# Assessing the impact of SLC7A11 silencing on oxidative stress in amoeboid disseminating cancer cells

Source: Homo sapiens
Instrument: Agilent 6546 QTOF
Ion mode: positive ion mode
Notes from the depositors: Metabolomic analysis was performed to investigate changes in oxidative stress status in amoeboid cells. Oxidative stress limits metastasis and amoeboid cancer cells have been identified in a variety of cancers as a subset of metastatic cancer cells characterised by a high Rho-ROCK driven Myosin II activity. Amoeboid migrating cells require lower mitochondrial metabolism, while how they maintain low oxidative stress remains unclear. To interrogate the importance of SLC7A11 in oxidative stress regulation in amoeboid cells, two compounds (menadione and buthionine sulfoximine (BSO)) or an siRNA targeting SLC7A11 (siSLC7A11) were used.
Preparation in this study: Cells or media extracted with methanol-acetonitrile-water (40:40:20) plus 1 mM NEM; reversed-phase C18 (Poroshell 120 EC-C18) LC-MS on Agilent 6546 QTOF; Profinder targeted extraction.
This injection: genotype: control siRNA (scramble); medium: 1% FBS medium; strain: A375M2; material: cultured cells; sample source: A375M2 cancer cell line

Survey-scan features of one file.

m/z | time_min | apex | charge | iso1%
553.809 | 0.16 | 4.7e3 | - | -
929.620 | 0.16 | 4.3e3 | - | -
625.406 | 0.18 | 6.4e3 | - | -
563.371 | 0.18 | 5.1e3 | - | -
553.901 | 0.18 | 4.9e3 | - | -
441.262 | 0.18 | 4.7e3 | - | -
972.699 | 0.18 | 3.8e3 | - | -
795.554 | 0.18 | 3.5e3 | - | -
990.184 | 0.18 | 2.7e3 | - | -
559.514 | 0.18 | 2.7e3 | - | -
441.295 | 0.20 | 7.3e3 | - | -
457.290 | 0.20 | 7.2e3 | - | -
883.594 | 0.20 | 7.0e3 | - | -
701.392 | 0.20 | 6.3e3 | - | -
523.376 | 0.20 | 5.8e3 | - | -
553.963 | 0.20 | 5.5e3 | - | -
355.226 | 0.20 | 5.1e3 | - | -
742.421 | 0.20 | 5.0e3 | - | -
722.500 | 0.20 | 4.1e3 | - | -
974.803 | 0.20 | 3.8e3 | - | -
287.084 | 0.20 | 3.7e3 | - | -
613.337 | 0.21 | 6.4e3 | - | -
570.454 | 0.21 | 6.2e3 | - | -
657.363 | 0.21 | 6.2e3 | - | -
343.189 | 0.21 | 5.6e3 | - | -
526.430 | 0.21 | 5.1e3 | - | -
554.851 | 0.21 | 4.5e3 | - | -
266.926 | 0.23 | 6.6e3 | - | -
475.322 | 0.23 | 5.4e3 | - | -
574.456 | 0.23 | 5.0e3 | - | -
548.835 | 0.23 | 4.8e3 | - | -
542.818 | 0.23 | 4.2e3 | - | -
464.869 | 0.23 | 4.0e3 | - | -
604.789 | 0.25 | 7.1e3 | - | -
615.357 | 0.26 | 5.9e3 | - | -
111.009 | 0.26 | 5.9e3 | - | -
129.020 | 0.26 | 5.6e3 | - | -
216.912 | 0.26 | 5.6e3 | - | -
322.345 | 0.26 | 5.5e3 | - | -
162.982 | 0.26 | 5.4e3 | - | -
401.165 | 0.26 | 5.2e3 | - | -
124.939 | 0.26 | 4.6e3 | - | -
127.909 | 0.26 | 3.0e3 | - | -
599.363 | 0.26 | 3.0e3 | - | -
183.963 | 0.26 | 3.0e3 | - | -
101.964 | 0.26 | 2.9e3 | - | -
100.956 | 0.28 | 7.1e3 | - | -
126.967 | 0.28 | 5.9e3 | - | -
202.899 | 0.28 | 5.2e3 | - | -
112.006 | 0.28 | 5.2e3 | - | -
300.335 | 0.28 | 5.1e3 | - | -
113.946 | 0.28 | 4.5e3 | - | -
350.210 | 0.28 | 3.8e3 | - | -
134.951 | 0.28 | 3.2e3 | - | -
158.900 | 0.28 | 2.9e3 | - | -
132.902 | 0.28 | 2.6e3 | - | -
220.882 | 0.30 | 6.5e3 | - | -
350.841 | 0.30 | 3.6e3 | - | -
204.887 | 0.30 | 3.4e3 | - | -
637.262 | 0.30 | 3.3e3 | - | -
145.909 | 0.31 | 6.3e3 | - | -
267.878 | 0.31 | 4.5e3 | - | -
353.354 | 0.31 | 2.8e3 | - | -
128.962 | 0.31 | 2.7e3 | - | -
210.887 | 0.33 | 5.3e3 | - | -
921.997 | 0.33 | 3.7e3 | - | -
174.195 | 0.33 | 3.5e3 | - | -
366.844 | 0.33 | 3.5e3 | - | -
112.111 | 0.33 | 3.1e3 | - | -
123.091 | 0.33 | 3.0e3 | - | -
275.866 | 0.35 | 3.6e3 | - | -
328.269 | 0.35 | 3.2e3 | - | -
273.165 | 0.35 | 2.9e3 | - | -
129.138 | 0.35 | 2.8e3 | - | -
382.821 | 0.36 | 4.0e3 | - | -
496.799 | 0.36 | 3.5e3 | - | -
202.179 | 0.36 | 3.2e3 | - | -
342.832 | 0.36 | 3.2e3 | - | -
236.909 | 0.36 | 3.1e3 | - | -
160.923 | 0.38 | 4.3e3 | - | -
388.837 | 0.38 | 4.2e3 | - | -
214.252 | 0.38 | 3.0e3 | - | -
320.851 | 0.40 | 7.3e3 | - | -
334.845 | 0.40 | 6.1e3 | - | -
366.856 | 0.40 | 5.0e3 | - | -
185.892 | 0.40 | 4.9e3 | - | -
518.793 | 0.40 | 3.7e3 | - | -
304.874 | 0.40 | 3.6e3 | - | -
326.867 | 0.40 | 3.5e3 | - | -
225.902 | 0.41 | 5.7e3 | - | -
466.774 | 0.41 | 3.9e3 | - | -
670.737 | 0.41 | 3.6e3 | - | -
648.737 | 0.41 | 3.6e3 | - | -
534.758 | 0.41 | 3.4e3 | - | -
472.792 | 0.41 | 3.2e3 | - | -
478.809 | 0.41 | 3.0e3 | - | -
642.735 | 0.43 | 6.5e3 | - | -
302.891 | 0.43 | 5.0e3 | - | -
332.857 | 0.43 | 4.3e3 | - | -
119.927 | 0.43 | 2.8e3 | - | -
436.823 | 0.43 | 2.6e3 | - | -
258.881 | 0.45 | 6.9e3 | - | -
394.842 | 0.45 | 4.8e3 | - | -
216.897 | 0.45 | 4.4e3 | - | -
273.953 | 0.45 | 4.4e3 | - | -
332.829 | 0.45 | 4.0e3 | - | -
340.847 | 0.45 | 3.9e3 | - | -
216.913 | 0.45 | 3.8e3 | - | -
862.657 | 0.45 | 3.4e3 | - | -
198.912 | 0.45 | 3.1e3 | - | -
315.965 | 0.45 | 3.1e3 | - | -
450.824 | 0.45 | 2.9e3 | - | -
648.751 | 0.46 | 6.0e3 | - | -
288.840 | 0.46 | 5.7e3 | - | -
340.845 | 0.46 | 5.5e3 | - | -
818.694 | 0.46 | 3.8e3 | - | -
432.819 | 0.46 | 3.2e3 | - | -
220.921 | 0.46 | 3.0e3 | - | -
840.665 | 0.46 | 2.7e3 | - | -
648.757 | 0.48 | 6.8e3 | - | -
456.824 | 0.48 | 6.4e3 | - | -
107.962 | 0.48 | 6.2e3 | - | -
642.739 | 0.48 | 6.1e3 | - | -
240.966 | 0.48 | 3.5e3 | - | -
313.882 | 0.48 | 3.3e3 | - | -
846.684 | 0.48 | 3.2e3 | - | -
664.720 | 0.48 | 3.2e3 | - | -
1022.650 | 0.48 | 3.2e3 | - | -
632.785 | 0.50 | 5.6e3 | - | -
818.700 | 0.50 | 5.4e3 | - | -
824.711 | 0.50 | 5.3e3 | - | -
314.877 | 0.50 | 5.2e3 | - | -
418.868 | 0.50 | 4.4e3 | - | -
840.677 | 0.50 | 4.0e3 | - | -
516.808 | 0.50 | 3.7e3 | - | -
594.829 | 0.50 | 3.7e3 | - | -
376.840 | 0.50 | 3.4e3 | - | -
1016.637 | 0.50 | 3.1e3 | - | -
1198.620 | 0.50 | 3.0e3 | - | -
846.700 | 0.50 | 2.8e3 | - | -
1006.682 | 0.50 | 2.6e3 | - | -
226.897 | 0.51 | 5.6e3 | - | -
802.748 | 0.51 | 5.5e3 | - | -
242.916 | 0.51 | 4.7e3 | - | -
216.921 | 0.51 | 4.7e3 | - | -
1022.665 | 0.51 | 4.1e3 | - | -
654.767 | 0.51 | 3.5e3 | - | -
830.731 | 0.51 | 3.3e3 | - | -
868.675 | 0.51 | 2.9e3 | - | -
628.755 | 0.51 | 2.9e3 | - | -
508.821 | 0.51 | 2.7e3 | - | -
808.747 | 0.53 | 5.9e3 | - | -
321.872 | 0.53 | 5.6e3 | - | -
197.923 | 0.53 | 4.9e3 | - | -
409.852 | 0.53 | 4.6e3 | - | -
413.845 | 0.53 | 3.8e3 | - | -
201.101 | 0.53 | 3.8e3 | - | -
122.913 | 0.53 | 3.7e3 | - | -
804.711 | 0.53 | 3.3e3 | - | -
810.733 | 0.53 | 3.3e3 | - | -
1000.691 | 0.53 | 3.2e3 | - | -
416.835 | 0.53 | 3.2e3 | - | -
1192.596 | 0.53 | 2.9e3 | - | -
130.949 | 0.53 | 2.7e3 | - | -
612.788 | 0.55 | 5.3e3 | - | -
532.436 | 0.55 | 4.8e3 | - | -
413.850 | 0.55 | 4.3e3 | - | -
994.664 | 0.55 | 4.0e3 | - | -
205.912 | 0.55 | 3.8e3 | - | -
750.804 | 0.55 | 3.7e3 | - | -
980.682 | 0.55 | 3.0e3 | - | -
986.680 | 0.55 | 2.9e3 | - | -
994.649 | 0.55 | 2.8e3 | - | -
123.055 | 0.55 | 2.7e3 | - | -
612.781 | 0.56 | 4.3e3 | - | -
1000.676 | 0.56 | 4.2e3 | - | -
576.464 | 0.56 | 4.0e3 | - | -
1176.637 | 0.56 | 3.7e3 | - | -
596.804 | 0.56 | 3.3e3 | - | -
810.722 | 0.56 | 2.8e3 | - | -
539.401 | 0.56 | 2.7e3 | - | -
986.689 | 0.56 | 2.7e3 | - | -
560.468 | 0.58 | 6.3e3 | - | -
978.691 | 0.58 | 5.6e3 | - | -
596.817 | 0.58 | 5.3e3 | - | -
772.778 | 0.58 | 5.2e3 | - | -
207.923 | 0.58 | 5.2e3 | - | -
788.753 | 0.58 | 5.1e3 | - | -
1138.700 | 0.58 | 4.9e3 | - | -
396.827 | 0.58 | 4.8e3 | - | -
984.718 | 0.58 | 4.4e3 | - | -
405.857 | 0.58 | 4.1e3 | - | -
401.864 | 0.58 | 3.7e3 | - | -
434.337 | 0.58 | 3.5e3 | - | -
240.967 | 0.58 | 3.3e3 | - | -
1176.649 | 0.58 | 3.2e3 | - | -
509.814 | 0.58 | 3.1e3 | - | -
1170.615 | 0.58 | 3.1e3 | - | -
1170.625 | 0.58 | 2.8e3 | - | -
1176.625 | 0.58 | 2.7e3 | - | -
